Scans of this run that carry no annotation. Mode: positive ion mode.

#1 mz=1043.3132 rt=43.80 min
552.979 / 100%; 426.768 / 65%; 468.808 / 53%; 510.958 / 51%; 356.658 / 46%; 441.819 / 32%; 584.932 / 31%; 384.966 / 30%; 525.884 / 23%; 400.839 / 23%; 698.944 / 21%; 425.857 / 19%; 399.680 / 18%; 520.774 / 12%; 526.338 / 12%; 483.738 / 11%; 468.031 / 10%; 523.087 / 10%; 557.806 / 9%; 399.998 / 9%; 383.976 / 9%; 358.835 / 9%; 551.819 / 9%; 518.609 / 8%; 371.415 / 7%; 482.754 / 7%; 524.826 / 7%; 355.758 / 7%

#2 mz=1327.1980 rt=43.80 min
370.281 / 100%; 305.222 / 27%; 673.598 / 26%; 369.229 / 24%; 93.019 / 19%; 675.712 / 19%; 287.067 / 19%; 293.204 / 17%; 674.868 / 16%; 145.132 / 15%; 161.199 / 13%; 588.809 / 13%; 562.144 / 13%; 506.794 / 12%; 306.354 / 11%; 692.744 / 11%; 307.045 / 11%; 104.989 / 10%; 468.117 / 10%; 602.980 / 10%; 633.889 / 10%; 805.959 / 9%; 147.948 / 8%; 312.035 / 8%; 132.868 / 8%; 659.021 / 8%; 553.633 / 8%; 1095.585 / 8%

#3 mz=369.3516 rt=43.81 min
147.082 / 100%; 148.098 / 90%; 129.081 / 89%; 111.085 / 88%; 162.123 / 73%; 149.099 / 57%; 136.131 / 52%; 109.128 / 50%; 135.108 / 47%; 161.115 / 45%; 110.128 / 44%; 285.030 / 39%; 81.093 / 38%; 101.085 / 37%; 163.086 / 35%; 150.135 / 34%; 176.185 / 32%; 357.766 / 28%; 216.204 / 28%; 261.270 / 26%; 123.157 / 26%; 91.099 / 25%; 73.027 / 24%; 289.281 / 23%; 244.224 / 22%; 245.194 / 22%; 137.100 / 21%; 260.197 / 19%

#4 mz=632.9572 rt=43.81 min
264.233 / 100%; 466.895 / 75%; 509.018 / 62%; 551.027 / 55%; 523.880 / 52%; 354.817 / 51%; 382.672 / 46%; 425.027 / 35%; 396.784 / 27%; 383.040 / 26%; 481.904 / 24%; 439.498 / 16%; 397.927 / 14%; 481.005 / 14%; 439.844 / 12%; 252.307 / 11%; 509.791 / 11%; 355.653 / 10%; 282.256 / 10%; 442.839 / 9%; 467.453 / 9%; 424.165 / 9%; 384.024 / 8%; 398.973 / 8%; 358.726 / 8%; 438.922 / 7%; 453.833 / 7%; 551.609 / 7%

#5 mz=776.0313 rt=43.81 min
511.858 / 100%; 427.777 / 53%; 543.919 / 44%; 716.941 / 43%; 469.875 / 43%; 606.997 / 43%; 580.012 / 41%; 515.800 / 38%; 510.902 / 34%; 484.898 / 32%; 385.759 / 32%; 554.023 / 28%; 442.694 / 20%; 426.765 / 18%; 527.913 / 18%; 579.655 / 17%; 468.812 / 15%; 441.856 / 15%; 565.025 / 14%; 483.904 / 14%; 384.831 / 14%; 512.395 / 14%; 516.901 / 13%; 401.719 / 11%; 592.986 / 11%; 543.042 / 10%; 717.397 / 10%; 399.803 / 10%

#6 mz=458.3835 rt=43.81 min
127.063 / 100%; 308.345 / 43%; 181.137 / 35%; 203.119 / 23%; 109.007 / 18%; 153.104 / 15%; 199.094 / 11%; 71.052 / 10%; 139.046 / 9%; 315.125 / 9%; 355.284 / 8%; 358.941 / 8%; 395.046 / 7%; 74.073 / 6%; 102.006 / 6%; 56.971 / 5%; 95.105 / 5%; 326.062 / 4%; 307.973 / 4%; 100.116 / 4%; 440.513 / 4%; 89.070 / 3%; 268.995 / 3%; 233.890 / 3%; 86.122 / 3%; 232.168 / 3%; 355.878 / 3%; 388.438 / 3%

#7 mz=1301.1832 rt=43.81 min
369.349 / 100%; 370.224 / 48%; 675.325 / 35%; 674.563 / 30%; 606.300 / 19%; 675.682 / 18%; 676.378 / 16%; 257.323 / 15%; 305.177 / 15%; 673.631 / 15%; 676.878 / 15%; 649.594 / 14%; 146.882 / 10%; 244.255 / 9%; 621.199 / 8%; 306.006 / 8%; 233.942 / 8%; 775.347 / 7%; 697.129 / 6%; 229.286 / 6%; 1088.062 / 5%; 97.003 / 5%; 160.925 / 4%; 137.107 / 4%; 274.262 / 3%

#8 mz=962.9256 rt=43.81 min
369.276 / 100%; 338.266 / 84%; 303.215 / 44%; 102.107 / 36%; 135.040 / 27%; 111.109 / 23%; 532.714 / 15%; 845.026 / 15%; 159.189 / 13%; 142.188 / 13%; 709.656 / 12%; 731.395 / 12%; 424.243 / 11%; 629.733 / 11%; 339.314 / 11%; 370.008 / 11%; 280.789 / 11%; 198.146 / 11%; 693.924 / 11%; 619.003 / 11%; 706.678 / 11%; 370.347 / 10%; 768.494 / 10%; 722.926 / 10%; 207.169 / 10%; 175.145 / 10%; 522.421 / 10%; 478.906 / 10%

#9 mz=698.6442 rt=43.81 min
74.077 / 100%; 239.100 / 28%; 299.051 / 13%; 221.035 / 10%; 224.976 / 9%; 369.123 / 7%; 167.082 / 7%; 532.931 / 6%; 369.457 / 6%; 425.257 / 6%; 295.154 / 6%; 551.563 / 5%; 312.937 / 4%; 111.092 / 3%; 148.976 / 3%; 202.059 / 3%; 634.948 / 2%; 680.085 / 2%; 588.942 / 2%; 280.944 / 2%; 529.859 / 2%; 219.045 / 2%; 537.649 / 2%; 393.746 / 2%; 83.083 / 2%; 547.398 / 2%; 547.018 / 2%; 227.208 / 2%

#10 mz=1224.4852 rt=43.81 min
619.906 / 100%; 538.016 / 41%; 510.790 / 39%; 468.783 / 36%; 618.847 / 34%; 495.763 / 29%; 355.799 / 26%; 510.233 / 25%; 105.072 / 23%; 748.236 / 16%; 383.656 / 16%; 453.763 / 14%; 577.887 / 14%; 619.231 / 14%; 398.838 / 14%; 412.349 / 13%; 411.976 / 13%; 477.782 / 13%; 525.048 / 12%; 589.902 / 12%; 467.773 / 12%; 509.906 / 12%; 457.137 / 11%; 382.701 / 10%; 95.098 / 10%; 413.025 / 10%; 534.735 / 9%; 1190.546 / 9%

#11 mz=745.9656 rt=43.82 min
286.243 / 100%; 184.044 / 92%; 88.034 / 52%; 622.895 / 41%; 540.896 / 26%; 513.878 / 19%; 498.808 / 16%; 414.849 / 14%; 185.099 / 12%; 512.946 / 10%; 402.896 / 10%; 428.907 / 9%; 471.910 / 9%; 580.927 / 8%; 104.073 / 6%; 284.770 / 6%; 547.959 / 6%; 626.159 / 6%; 527.852 / 5%; 519.666 / 5%; 624.708 / 5%; 167.918 / 5%; 549.812 / 5%; 551.722 / 5%; 331.079 / 5%; 727.684 / 5%; 507.536 / 4%; 662.257 / 4%

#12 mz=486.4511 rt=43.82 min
346.410 / 100%; 404.093 / 41%; 393.700 / 30%; 102.103 / 26%; 359.415 / 26%; 261.152 / 26%; 121.017 / 24%; 318.368 / 21%; 373.984 / 21%; 441.152 / 20%; 399.047 / 18%; 402.261 / 17%; 443.870 / 17%; 299.125 / 16%; 362.016 / 14%; 249.017 / 13%; 136.910 / 13%; 445.753 / 12%; 202.991 / 12%; 427.039 / 12%; 356.792 / 12%; 353.285 / 11%; 397.200 / 11%; 370.091 / 11%; 363.049 / 11%; 305.287 / 11%; 363.735 / 11%; 448.286 / 10%

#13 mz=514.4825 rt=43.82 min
88.086 / 100%; 385.715 / 35%; 371.687 / 21%; 357.658 / 19%; 400.168 / 11%; 358.139 / 9%; 427.709 / 9%; 441.924 / 8%; 459.320 / 8%; 403.442 / 7%; 455.091 / 7%; 347.030 / 6%; 102.134 / 6%; 420.936 / 5%; 428.101 / 5%; 442.728 / 5%; 378.997 / 5%; 122.948 / 5%; 143.045 / 5%; 332.844 / 4%; 496.938 / 4%; 114.119 / 4%; 404.718 / 4%; 85.071 / 4%; 147.082 / 3%; 316.916 / 3%; 309.176 / 3%; 311.937 / 3%

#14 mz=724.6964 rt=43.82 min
543.462 / 100%; 74.063 / 99%; 667.536 / 62%; 337.187 / 58%; 291.233 / 48%; 85.063 / 36%; 667.887 / 35%; 94.971 / 29%; 147.101 / 29%; 109.129 / 26%; 585.567 / 26%; 86.110 / 22%; 708.609 / 20%; 439.680 / 18%; 285.171 / 17%; 135.158 / 14%; 542.427 / 14%; 543.134 / 11%; 205.164 / 11%; 216.025 / 11%; 66.977 / 11%; 579.822 / 11%; 520.967 / 11%; 594.484 / 11%; 364.112 / 11%; 421.383 / 10%; 396.178 / 10%; 453.538 / 10%

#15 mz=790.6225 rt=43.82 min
184.068 / 100%; 185.076 / 26%; 186.107 / 10%; 164.133 / 5%; 86.061 / 4%; 124.940 / 4%; 649.665 / 3%; 607.593 / 2%; 141.982 / 2%; 549.390 / 2%; 86.933 / 2%; 264.091 / 1%; 490.215 / 1%; 140.005 / 1%; 187.152 / 1%; 606.785 / 1%; 696.895 / 1%; 740.579 / 1%; 525.215 / 1%; 264.876 / 1%; 261.175 / 1%; 489.848 / 1%

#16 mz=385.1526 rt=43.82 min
226.985 / 100%; 358.723 / 53%; 224.990 / 40%; 241.024 / 37%; 239.009 / 35%; 223.068 / 31%; 301.056 / 23%; 240.037 / 21%; 150.888 / 18%; 72.916 / 18%; 225.976 / 17%; 167.014 / 17%; 299.024 / 16%; 91.054 / 16%; 149.050 / 16%; 297.060 / 16%; 222.089 / 11%; 282.999 / 11%; 220.955 / 10%; 169.180 / 10%; 161.965 / 9%; 370.173 / 9%; 73.925 / 8%; 315.007 / 8%; 298.044 / 8%; 228.955 / 8%; 327.137 / 8%; 245.979 / 8%

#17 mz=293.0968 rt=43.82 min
122.998 / 100%; 101.135 / 93%; 149.055 / 20%; 58.929 / 13%; 56.952 / 9%; 232.992 / 7%; 197.078 / 7%; 275.126 / 6%; 95.086 / 6%; 109.003 / 5%; 177.148 / 5%; 80.991 / 5%; 237.047 / 5%; 125.011 / 5%; 247.310 / 4%; 147.093 / 4%; 82.981 / 4%; 161.067 / 4%; 207.028 / 3%; 139.075 / 3%; 145.032 / 3%; 69.031 / 3%; 71.099 / 3%; 214.963 / 3%; 191.048 / 3%; 152.863 / 3%; 96.916 / 3%; 173.114 / 3%

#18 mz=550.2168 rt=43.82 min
384.764 / 100%; 426.781 / 59%; 468.891 / 38%; 356.675 / 31%; 510.843 / 10%; 239.091 / 8%; 511.165 / 7%; 222.168 / 7%; 240.050 / 5%; 383.793 / 5%; 241.113 / 5%; 221.164 / 4%; 301.985 / 4%; 223.057 / 4%; 497.263 / 3%; 301.066 / 3%; 227.114 / 3%; 356.026 / 3%; 148.869 / 3%; 224.971 / 3%; 242.068 / 3%; 167.089 / 2%; 425.818 / 2%; 371.017 / 2%; 371.923 / 2%; 383.428 / 2%; 382.874 / 2%; 299.970 / 2%

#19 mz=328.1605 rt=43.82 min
239.013 / 100%; 221.009 / 85%; 328.159 / 79%; 225.078 / 35%; 98.898 / 18%; 226.978 / 12%; 238.145 / 11%; 91.002 / 9%; 57.014 / 8%; 282.256 / 4%; 133.076 / 4%; 243.857 / 4%; 95.051 / 4%; 183.196 / 4%; 160.056 / 4%; 173.142 / 3%; 71.013 / 3%; 286.066 / 3%; 202.018 / 3%; 241.182 / 3%; 83.040 / 3%; 250.928 / 3%; 232.117 / 2%; 174.919 / 2%; 104.931 / 2%; 87.994 / 2%; 201.192 / 2%; 97.100 / 2%

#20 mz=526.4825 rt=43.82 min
100.089 / 100%; 102.092 / 20%; 375.819 / 18%; 133.037 / 16%; 88.907 / 16%; 372.847 / 13%; 400.686 / 12%; 83.069 / 11%; 183.960 / 8%; 476.224 / 8%; 327.387 / 8%; 123.076 / 7%; 356.857 / 5%; 372.408 / 5%; 399.919 / 5%; 357.966 / 5%; 84.095 / 4%; 480.811 / 4%; 385.226 / 4%; 302.025 / 4%; 284.100 / 4%; 177.074 / 4%; 257.286 / 4%; 269.011 / 4%; 473.417 / 4%; 324.225 / 3%; 491.218 / 3%; 86.075 / 3%

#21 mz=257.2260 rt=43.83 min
147.106 / 100%; 161.052 / 97%; 175.059 / 68%; 109.141 / 64%; 95.075 / 57%; 135.057 / 56%; 81.084 / 47%; 149.107 / 47%; 121.145 / 44%; 201.148 / 38%; 133.072 / 37%; 107.072 / 32%; 105.062 / 26%; 56.992 / 23%; 123.112 / 21%; 93.114 / 20%; 69.012 / 19%; 187.196 / 17%; 67.002 / 16%; 119.014 / 16%; 83.021 / 15%; 163.152 / 14%; 145.029 / 12%; 173.025 / 11%; 215.224 / 11%; 159.021 / 11%; 90.960 / 9%; 189.201 / 9%

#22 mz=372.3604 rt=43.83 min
111.040 / 100%; 128.981 / 98%; 285.980 / 76%; 358.828 / 67%; 148.030 / 55%; 101.087 / 49%; 147.018 / 49%; 73.047 / 47%; 91.015 / 40%; 149.087 / 38%; 355.999 / 35%; 111.975 / 33%; 129.921 / 32%; 71.070 / 27%; 162.098 / 27%; 136.080 / 27%; 56.986 / 26%; 74.080 / 24%; 163.125 / 23%; 135.166 / 22%; 249.116 / 21%; 83.084 / 20%; 110.084 / 20%; 102.067 / 19%; 109.045 / 19%; 356.706 / 18%; 150.065 / 18%; 285.219 / 17%

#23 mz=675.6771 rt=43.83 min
369.378 / 100%; 551.000 / 51%; 466.905 / 45%; 382.739 / 42%; 305.253 / 40%; 424.741 / 38%; 508.890 / 37%; 523.906 / 30%; 306.288 / 28%; 354.757 / 21%; 481.744 / 15%; 439.894 / 14%; 397.797 / 12%; 135.082 / 10%; 370.443 / 10%; 147.063 / 9%; 161.009 / 8%; 582.897 / 7%; 243.104 / 6%; 183.949 / 6%; 95.133 / 6%; 108.971 / 5%; 259.203 / 5%; 370.825 / 5%; 509.406 / 5%; 287.326 / 5%; 398.162 / 5%; 215.155 / 4%

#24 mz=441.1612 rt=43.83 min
99.071 / 100%; 352.086 / 39%; 356.873 / 14%; 370.730 / 11%; 356.402 / 9%; 180.956 / 7%; 381.405 / 6%; 159.069 / 6%; 95.031 / 5%; 385.019 / 5%; 341.098 / 4%; 398.884 / 3%; 265.135 / 3%; 102.104 / 3%; 202.921 / 3%; 135.158 / 3%; 371.302 / 3%; 121.155 / 3%; 111.091 / 2%; 153.011 / 2%; 109.105 / 2%; 329.032 / 2%; 56.924 / 2%; 166.899 / 2%; 357.327 / 2%; 139.093 / 2%; 217.214 / 2%; 398.418 / 2%

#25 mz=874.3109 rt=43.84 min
314.351 / 100%; 601.543 / 40%; 575.481 / 39%; 577.508 / 18%; 577.836 / 10%; 184.054 / 6%; 81.084 / 5%; 95.118 / 5%; 265.276 / 5%; 603.863 / 4%; 83.052 / 4%; 314.903 / 3%; 575.027 / 3%; 239.013 / 3%; 576.423 / 3%; 108.992 / 2%; 468.908 / 2%; 135.121 / 2%; 93.081 / 2%; 619.874 / 2%; 149.117 / 2%; 357.822 / 2%; 440.693 / 2%; 666.107 / 2%; 742.549 / 1%; 600.532 / 1%; 384.663 / 1%; 230.147 / 1%

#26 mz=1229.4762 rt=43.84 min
622.907 / 100%; 621.856 / 86%; 540.951 / 53%; 539.864 / 33%; 620.920 / 26%; 513.848 / 23%; 512.803 / 22%; 815.004 / 20%; 498.750 / 19%; 147.106 / 18%; 454.714 / 15%; 616.865 / 14%; 428.852 / 13%; 580.920 / 13%; 622.427 / 12%; 484.226 / 11%; 427.789 / 11%; 540.371 / 11%; 471.427 / 10%; 615.957 / 9%; 515.811 / 9%; 751.065 / 8%; 513.182 / 8%; 91.093 / 8%; 511.847 / 8%; 483.819 / 8%; 429.811 / 8%; 538.892 / 8%

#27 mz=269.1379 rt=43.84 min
98.950 / 100%; 100.067 / 90%; 54.919 / 59%; 56.931 / 44%; 158.126 / 22%; 70.957 / 17%; 228.101 / 15%; 68.918 / 15%; 253.155 / 12%; 80.970 / 10%; 95.092 / 8%; 69.917 / 8%; 154.143 / 8%; 84.992 / 8%; 149.913 / 8%; 168.100 / 8%; 104.847 / 7%; 96.056 / 7%; 186.158 / 7%; 200.062 / 6%; 87.975 / 6%; 103.095 / 6%; 59.038 / 6%; 237.151 / 6%; 79.051 / 5%; 107.051 / 5%; 181.964 / 5%; 84.043 / 5%

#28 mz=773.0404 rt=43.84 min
507.997 / 100%; 239.032 / 86%; 183.996 / 85%; 225.077 / 64%; 713.004 / 58%; 539.878 / 52%; 221.014 / 44%; 222.107 / 37%; 298.949 / 36%; 240.092 / 35%; 148.922 / 33%; 508.379 / 31%; 239.763 / 31%; 511.833 / 30%; 370.003 / 29%; 381.650 / 28%; 523.851 / 28%; 575.923 / 27%; 300.192 / 27%; 480.839 / 27%; 166.950 / 27%; 295.211 / 25%; 226.096 / 24%; 465.891 / 23%; 354.790 / 22%; 512.839 / 21%; 603.169 / 21%; 580.867 / 20%

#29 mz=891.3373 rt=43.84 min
592.577 / 100%; 591.579 / 74%; 604.558 / 65%; 314.294 / 43%; 603.471 / 26%; 874.478 / 17%; 95.022 / 17%; 109.060 / 14%; 619.956 / 14%; 265.083 / 12%; 603.927 / 12%; 123.088 / 12%; 623.489 / 11%; 605.132 / 10%; 453.722 / 10%; 747.554 / 10%; 510.781 / 9%; 81.026 / 7%; 873.559 / 7%; 618.591 / 7%; 83.049 / 7%; 593.169 / 6%; 806.630 / 6%; 607.402 / 6%; 110.981 / 6%; 110.115 / 5%; 599.321 / 5%; 626.642 / 5%

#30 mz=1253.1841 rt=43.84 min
620.881 / 100%; 511.868 / 38%; 496.880 / 38%; 538.978 / 31%; 620.166 / 26%; 558.573 / 24%; 454.698 / 21%; 147.043 / 20%; 538.019 / 19%; 598.971 / 17%; 540.123 / 16%; 117.123 / 16%; 659.170 / 16%; 509.186 / 15%; 536.617 / 15%; 568.903 / 15%; 412.899 / 15%; 299.834 / 13%; 738.437 / 13%; 441.485 / 12%; 543.902 / 12%; 539.447 / 12%; 370.150 / 12%; 621.329 / 11%; 621.863 / 11%; 400.281 / 11%; 452.876 / 11%; 356.756 / 10%

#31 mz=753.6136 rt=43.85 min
184.082 / 100%; 185.101 / 29%; 186.056 / 15%; 570.643 / 12%; 86.063 / 6%; 124.996 / 2%; 104.124 / 1%; 87.051 / 1%; 572.613 / 1%

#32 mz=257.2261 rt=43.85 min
148.153 / 100%; 135.075 / 77%; 150.064 / 76%; 162.019 / 74%; 80.995 / 68%; 147.106 / 64%; 110.099 / 63%; 202.208 / 61%; 174.006 / 60%; 56.959 / 60%; 96.046 / 55%; 58.006 / 55%; 123.092 / 53%; 136.097 / 53%; 121.063 / 52%; 69.051 / 46%; 230.093 / 42%; 161.018 / 41%; 149.057 / 41%; 114.072 / 40%; 107.022 / 39%; 84.951 / 37%; 88.073 / 37%; 109.073 / 35%; 188.242 / 35%; 174.982 / 34%; 160.182 / 34%; 176.138 / 34%

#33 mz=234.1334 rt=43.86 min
234.131 / 100%; 217.066 / 82%; 173.018 / 74%; 155.003 / 63%; 111.088 / 41%; 101.040 / 16%; 55.079 / 12%; 93.098 / 11%; 216.083 / 11%; 83.052 / 10%; 206.052 / 10%; 178.052 / 9%; 98.963 / 8%; 89.005 / 8%; 150.016 / 8%; 199.166 / 7%; 70.975 / 6%; 129.027 / 6%; 108.003 / 5%; 130.924 / 5%; 95.096 / 5%; 69.040 / 4%; 160.142 / 4%; 96.074 / 4%; 147.131 / 4%; 179.056 / 4%; 122.014 / 3%; 117.068 / 3%

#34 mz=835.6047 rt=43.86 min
184.082 / 100%; 185.061 / 13%; 654.695 / 13%; 778.579 / 9%; 538.468 / 9%; 578.573 / 7%; 86.077 / 6%; 564.467 / 5%; 550.513 / 4%; 653.670 / 4%; 563.542 / 3%; 85.041 / 2%; 577.537 / 2%; 564.877 / 2%; 186.206 / 2%; 549.416 / 2%; 565.654 / 2%; 108.969 / 2%; 551.575 / 2%; 716.251 / 1%; 237.092 / 1%; 552.346 / 1%; 537.458 / 1%; 104.007 / 1%; 511.673 / 1%; 331.183 / 1%

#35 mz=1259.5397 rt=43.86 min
426.655 / 100%; 355.684 / 91%; 619.908 / 61%; 618.769 / 59%; 357.007 / 54%; 509.986 / 53%; 749.098 / 53%; 602.957 / 48%; 707.305 / 44%; 537.914 / 42%; 721.340 / 40%; 615.130 / 37%; 505.766 / 35%; 713.323 / 34%; 495.740 / 33%; 556.903 / 31%; 763.402 / 31%; 538.433 / 31%; 491.837 / 30%; 467.753 / 29%; 787.433 / 29%; 705.157 / 28%; 675.339 / 25%; 384.808 / 25%; 128.975 / 24%; 520.792 / 24%; 511.436 / 23%; 540.815 / 23%

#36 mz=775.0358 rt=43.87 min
315.270 / 100%; 314.318 / 57%; 509.996 / 13%; 541.900 / 8%; 513.798 / 7%; 715.049 / 7%; 577.956 / 7%; 467.893 / 6%; 425.850 / 6%; 590.928 / 4%; 440.787 / 4%; 605.005 / 3%; 525.833 / 3%; 482.794 / 3%; 314.791 / 3%; 184.036 / 3%; 383.885 / 3%; 424.784 / 2%; 399.753 / 2%; 315.969 / 2%; 551.916 / 2%; 508.932 / 2%; 397.784 / 2%; 540.797 / 1%; 227.149 / 1%; 514.833 / 1%; 85.014 / 1%; 355.910 / 1%

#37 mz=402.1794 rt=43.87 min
99.065 / 100%; 225.036 / 60%; 225.998 / 56%; 296.123 / 55%; 240.044 / 44%; 239.086 / 42%; 99.996 / 31%; 222.084 / 30%; 300.000 / 25%; 221.054 / 21%; 171.058 / 20%; 314.196 / 18%; 295.120 / 17%; 128.951 / 12%; 167.054 / 12%; 148.945 / 11%; 73.073 / 11%; 185.038 / 9%; 167.921 / 8%; 150.028 / 7%; 157.003 / 7%; 54.924 / 6%; 90.981 / 6%; 139.072 / 6%; 226.961 / 5%; 299.167 / 5%; 228.077 / 4%; 227.268 / 3%

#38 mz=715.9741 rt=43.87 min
426.822 / 100%; 510.918 / 75%; 384.814 / 74%; 468.855 / 65%; 578.998 / 46%; 606.025 / 40%; 514.826 / 40%; 483.855 / 36%; 441.687 / 34%; 542.878 / 30%; 399.766 / 20%; 591.973 / 20%; 563.858 / 19%; 400.694 / 18%; 564.782 / 15%; 536.875 / 15%; 425.796 / 11%; 515.852 / 11%; 472.573 / 9%; 398.951 / 9%; 521.682 / 8%; 467.901 / 8%; 495.815 / 8%; 509.963 / 7%; 522.804 / 7%; 549.952 / 6%; 440.843 / 6%; 356.948 / 6%

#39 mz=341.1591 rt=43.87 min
98.964 / 100%; 72.927 / 75%; 91.087 / 69%; 325.008 / 26%; 54.934 / 21%; 56.978 / 18%; 71.095 / 15%; 84.985 / 10%; 81.022 / 6%; 83.088 / 6%; 281.053 / 5%; 145.043 / 4%; 69.063 / 3%; 137.098 / 3%; 111.115 / 3%; 121.080 / 3%; 175.111 / 3%; 97.106 / 3%; 299.123 / 3%; 285.260 / 3%; 323.213 / 3%; 182.164 / 3%; 245.213 / 3%; 100.994 / 3%; 74.957 / 3%; 155.098 / 2%; 131.033 / 2%; 103.065 / 2%

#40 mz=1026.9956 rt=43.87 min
369.428 / 100%; 95.067 / 18%; 161.132 / 15%; 135.090 / 14%; 147.155 / 12%; 243.157 / 10%; 175.177 / 10%; 83.078 / 9%; 109.142 / 9%; 287.297 / 7%; 119.061 / 7%; 259.204 / 7%; 149.140 / 6%; 229.202 / 5%; 273.177 / 4%; 123.020 / 4%; 966.837 / 4%; 227.162 / 4%; 214.955 / 4%; 187.134 / 4%; 189.120 / 4%; 233.101 / 4%; 80.979 / 4%; 941.440 / 4%; 658.786 / 4%; 146.844 / 3%; 618.609 / 3%; 133.080 / 3%

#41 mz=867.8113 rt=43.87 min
567.547 / 100%; 593.591 / 82%; 579.607 / 70%; 568.706 / 62%; 594.596 / 57%; 578.550 / 55%; 580.654 / 48%; 566.479 / 39%; 184.059 / 23%; 592.622 / 20%; 95.068 / 18%; 83.082 / 18%; 85.039 / 18%; 723.478 / 16%; 782.668 / 14%; 566.839 / 14%; 284.223 / 14%; 109.121 / 13%; 607.685 / 13%; 216.195 / 13%; 267.123 / 13%; 565.512 / 13%; 449.309 / 11%; 591.495 / 11%; 674.017 / 10%; 608.856 / 10%; 146.956 / 9%; 98.049 / 9%

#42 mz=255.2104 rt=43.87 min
57.032 / 100%; 199.103 / 62%; 69.003 / 58%; 83.098 / 53%; 142.037 / 44%; 159.035 / 43%; 173.108 / 43%; 145.136 / 39%; 71.073 / 38%; 81.052 / 37%; 95.093 / 36%; 147.021 / 35%; 135.044 / 34%; 107.046 / 31%; 111.108 / 30%; 209.024 / 28%; 213.078 / 27%; 109.106 / 26%; 114.024 / 26%; 54.979 / 26%; 149.042 / 26%; 131.065 / 25%; 96.996 / 25%; 157.081 / 23%; 161.136 / 22%; 99.061 / 20%; 171.151 / 20%; 121.034 / 18%

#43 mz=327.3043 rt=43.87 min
98.975 / 100%; 233.110 / 28%; 57.005 / 27%; 95.044 / 16%; 153.013 / 14%; 251.048 / 14%; 174.893 / 14%; 109.097 / 14%; 135.045 / 12%; 173.156 / 11%; 159.067 / 11%; 121.055 / 11%; 71.080 / 9%; 229.106 / 9%; 58.972 / 8%; 123.059 / 8%; 241.912 / 7%; 105.057 / 7%; 161.172 / 7%; 214.897 / 6%; 88.104 / 6%; 67.067 / 6%; 309.093 / 6%; 281.258 / 6%; 215.249 / 6%; 119.059 / 6%; 149.173 / 6%; 133.039 / 6%

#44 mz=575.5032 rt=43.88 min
95.107 / 100%; 81.093 / 95%; 109.114 / 71%; 83.080 / 56%; 121.089 / 47%; 71.046 / 44%; 67.015 / 40%; 123.070 / 40%; 69.051 / 34%; 85.086 / 33%; 135.079 / 26%; 263.309 / 24%; 239.180 / 24%; 111.085 / 24%; 149.157 / 23%; 137.008 / 18%; 245.167 / 16%; 339.274 / 15%; 313.256 / 15%; 93.015 / 14%; 78.897 / 13%; 237.129 / 12%; 163.160 / 10%; 161.108 / 10%; 99.021 / 10%; 133.005 / 9%; 219.201 / 8%; 265.079 / 8%

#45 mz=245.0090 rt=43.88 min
160.975 / 100%; 119.015 / 78%; 162.976 / 77%; 54.966 / 76%; 98.954 / 74%; 132.973 / 49%; 216.974 / 48%; 189.056 / 48%; 144.958 / 43%; 104.986 / 41%; 83.020 / 39%; 95.121 / 37%; 147.140 / 37%; 81.103 / 34%; 84.098 / 32%; 143.054 / 31%; 56.948 / 31%; 121.100 / 29%; 109.079 / 24%; 107.041 / 24%; 55.909 / 23%; 174.956 / 23%; 69.064 / 22%; 111.068 / 18%; 226.787 / 18%; 170.944 / 18%; 90.927 / 17%; 72.931 / 16%

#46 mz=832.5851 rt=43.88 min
184.064 / 100%; 649.556 / 65%; 85.979 / 17%; 773.514 / 16%; 147.014 / 13%; 575.397 / 11%; 355.095 / 9%; 572.802 / 8%; 627.545 / 5%; 549.350 / 5%; 575.738 / 4%; 239.162 / 4%; 565.687 / 4%; 150.901 / 3%; 601.353 / 3%; 285.133 / 3%; 556.416 / 3%; 185.237 / 3%; 654.540 / 3%; 650.072 / 3%; 773.208 / 3%; 550.478 / 3%; 299.002 / 3%; 219.109 / 3%; 547.472 / 2%; 737.882 / 2%; 340.278 / 2%; 148.981 / 2%

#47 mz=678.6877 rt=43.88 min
555.068 / 100%; 470.864 / 72%; 512.990 / 65%; 386.781 / 54%; 527.919 / 52%; 428.988 / 38%; 371.422 / 29%; 370.423 / 26%; 428.517 / 26%; 358.728 / 24%; 443.812 / 22%; 402.770 / 19%; 369.353 / 18%; 385.755 / 16%; 372.331 / 16%; 485.849 / 16%; 401.824 / 13%; 427.720 / 11%; 469.926 / 10%; 442.804 / 8%; 373.698 / 7%; 586.853 / 6%; 660.692 / 6%; 400.446 / 6%; 553.953 / 6%; 184.038 / 6%; 402.225 / 6%; 401.488 / 5%

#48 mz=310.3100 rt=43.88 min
101.073 / 100%; 58.978 / 52%; 56.979 / 29%; 97.060 / 28%; 293.276 / 18%; 83.107 / 18%; 70.953 / 15%; 123.050 / 15%; 69.051 / 14%; 111.094 / 14%; 109.031 / 14%; 135.098 / 14%; 275.212 / 13%; 265.203 / 11%; 60.038 / 11%; 149.119 / 11%; 131.140 / 10%; 166.062 / 10%; 95.039 / 9%; 88.001 / 8%; 202.045 / 7%; 264.210 / 7%; 142.141 / 7%; 257.107 / 6%; 250.046 / 5%; 107.065 / 5%; 81.033 / 5%; 228.179 / 5%

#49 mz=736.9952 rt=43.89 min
658.888 / 100%; 510.964 / 93%; 619.924 / 69%; 468.835 / 62%; 552.848 / 61%; 538.077 / 49%; 184.035 / 37%; 356.696 / 35%; 593.089 / 33%; 659.442 / 28%; 426.906 / 27%; 525.773 / 27%; 585.045 / 26%; 553.197 / 26%; 88.054 / 26%; 399.731 / 25%; 551.060 / 24%; 384.853 / 21%; 468.094 / 21%; 616.838 / 21%; 482.878 / 20%; 467.406 / 18%; 494.786 / 17%; 480.384 / 16%; 691.015 / 15%; 677.205 / 15%; 331.366 / 15%; 588.933 / 14%

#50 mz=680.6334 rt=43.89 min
312.283 / 100%; 551.457 / 36%; 607.460 / 28%; 495.305 / 24%; 369.431 / 19%; 663.502 / 15%; 662.543 / 12%; 383.342 / 6%; 147.027 / 5%; 472.691 / 5%; 551.037 / 4%; 257.224 / 4%; 161.079 / 3%; 111.036 / 3%; 430.667 / 3%; 388.726 / 3%; 189.030 / 3%; 529.715 / 3%; 557.042 / 3%; 133.147 / 3%; 135.113 / 3%; 214.821 / 3%; 514.826 / 3%; 203.112 / 2%; 121.051 / 2%; 174.991 / 2%; 313.267 / 2%; 80.933 / 2%

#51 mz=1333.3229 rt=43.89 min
369.276 / 100%; 161.040 / 29%; 674.633 / 26%; 673.693 / 15%; 682.673 / 14%; 706.346 / 10%; 462.758 / 10%; 681.411 / 10%; 1061.165 / 9%; 235.213 / 9%; 622.427 / 9%; 220.905 / 8%; 546.790 / 8%; 313.308 / 8%; 91.067 / 7%; 306.320 / 7%; 370.287 / 7%; 425.051 / 7%; 681.711 / 6%; 1085.152 / 6%; 1172.183 / 5%; 203.190 / 5%; 605.584 / 5%; 121.124 / 5%; 654.311 / 5%; 733.861 / 5%; 667.970 / 5%; 646.877 / 5%

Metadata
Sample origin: Homo sapiens
MS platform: Orbitrap Eclipse
Material: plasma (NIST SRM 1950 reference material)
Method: MS/MS in quadrupole linear ion trap
Study: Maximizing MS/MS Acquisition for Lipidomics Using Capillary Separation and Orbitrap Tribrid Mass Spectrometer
